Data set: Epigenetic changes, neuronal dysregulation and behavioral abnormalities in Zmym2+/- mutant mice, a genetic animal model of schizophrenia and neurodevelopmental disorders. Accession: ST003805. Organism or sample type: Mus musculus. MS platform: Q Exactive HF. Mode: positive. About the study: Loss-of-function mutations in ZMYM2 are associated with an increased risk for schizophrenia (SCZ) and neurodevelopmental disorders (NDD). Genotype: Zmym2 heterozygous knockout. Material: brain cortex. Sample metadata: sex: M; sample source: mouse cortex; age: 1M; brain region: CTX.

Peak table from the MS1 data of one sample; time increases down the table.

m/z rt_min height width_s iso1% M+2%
125.071 4.66 2.0e6 2 - -
166.098 4.67 9.8e5 2 - -
190.071 4.67 8.1e5 2 - -
114.092 4.67 2.7e5 4 - -
627.534 4.68 8.1e5 3 46 11
141.001 4.68 4.1e5 5 - -
215.093 4.69 2.0e6 69 - -
158.027 4.69 9.9e5 18 - -
195.123 4.69 6.4e5 5 - -
118.065 4.69 5.8e5 6 - -
123.056 4.69 2.4e6 5 - -
599.504 4.69 9.0e5 4 42 9
788.543 4.69 7.1e5 3 - -
789.546 4.70 3.4e5 4 - -
198.038 4.72 2.1e6 3 - -
216.085 4.72 8.1e5 56 - -
288.290 4.72 7.5e5 12 - -
212.053 4.72 4.6e5 3 - -
125.071 4.72 2.1e6 4 - -
166.098 4.72 9.5e5 9 - -
114.067 4.72 2.6e5 6 - -
603.535 4.73 2.6e5 4 42 -
100.076 4.73 2.3e6 2 - -
139.050 4.73 1.6e6 7 - -
118.065 4.73 5.4e5 2 - -
141.001 4.74 4.1e5 11 - -
766.558 4.76 1.9e6 4 - -
749.532 4.76 6.3e5 4 41 11
772.518 4.76 2.3e5 6 - -
577.519 4.78 3.0e6 4 44 8
767.562 4.78 8.1e5 4 - -
377.145 4.79 7.4e5 9 20 -
771.514 4.79 5.3e5 6 - -
551.504 4.79 2.7e5 3 39 -
123.056 4.81 2.2e6 4 - -
86.060 4.81 2.8e5 6 - -
125.071 4.81 2.2e6 7 7 -
198.038 4.82 1.3e6 4 - -
100.076 4.82 2.2e6 2 - -
288.290 4.82 1.2e6 6 - -
132.077 4.83 4.0e5 9 - -
132.102 4.83 2.5e5 8 8 -
100.076 4.83 2.3e6 3 - -
148.061 4.83 4.7e5 4 - -
742.538 4.83 3.4e5 4 47 10
123.056 4.84 2.0e6 2 - -
198.185 4.84 1.8e6 9 - -
166.098 4.85 8.2e5 3 - -
148.061 4.85 4.6e5 2 - -
263.074 4.85 4.5e5 4 8 -
130.050 4.85 4.0e5 3 - -
288.290 4.85 1.5e6 2 - -
158.045 4.85 5.9e5 1 - -
118.065 4.85 5.8e5 4 - -
714.506 4.85 2.7e5 4 46 8
100.076 4.85 2.1e6 1 - -
125.071 4.85 2.1e6 1 - -
86.060 4.85 2.9e5 3 - -
124.087 4.86 2.7e6 2 - -
284.207 4.86 2.6e5 4 - -
137.046 4.87 3.4e6 1 - -
257.179 4.88 4.8e5 7 - -
138.049 4.88 1.3e6 1 - -
138.043 4.88 3.3e5 1 - -
288.290 4.89 1.6e6 2 - -
269.088 4.89 8.4e5 1 - -
124.087 4.90 2.5e6 2 - -
625.519 4.91 1.7e6 4 41 -
141.000 4.91 4.4e5 3 - -
616.176 4.92 6.4e5 6 42 -
623.503 4.93 2.8e5 3 58 -
599.504 4.93 1.7e6 3 42 11
314.217 4.93 7.3e5 7 - -
119.035 4.93 3.0e5 2 - -
160.097 4.94 2.4e5 5 - -
100.076 4.94 2.0e6 2 - -
297.190 4.94 2.8e5 8 - -
182.104 4.95 8.5e5 8 - -
118.065 4.95 5.5e5 18 - -
119.036 4.95 3.5e5 1 - -
274.081 4.96 5.4e5 5 - -
94.040 4.96 2.3e5 3 - -
125.071 4.96 9.2e5 4 - -
406.130 4.96 8.8e5 6 - -
139.046 4.96 4.7e5 8 - -
100.076 4.97 2.0e6 2 - -
295.066 4.97 4.5e5 4 - -
79.021 4.97 4.4e5 5 - -
269.095 4.97 6.3e5 5 - -
136.038 4.97 3.2e5 6 - -
175.002 4.98 8.3e5 5 - -
137.502 4.98 2.5e5 6 - -
136.592 4.98 2.4e5 3 - -
159.028 4.99 1.9e6 5 6 -
269.079 4.99 8.1e5 4 - -
119.036 4.99 3.7e5 2 - -
100.076 5.00 2.4e6 3 - -
427.108 5.00 6.5e5 5 20 -
110.035 5.01 4.2e5 7 - -
79.021 5.02 4.2e5 4 - -
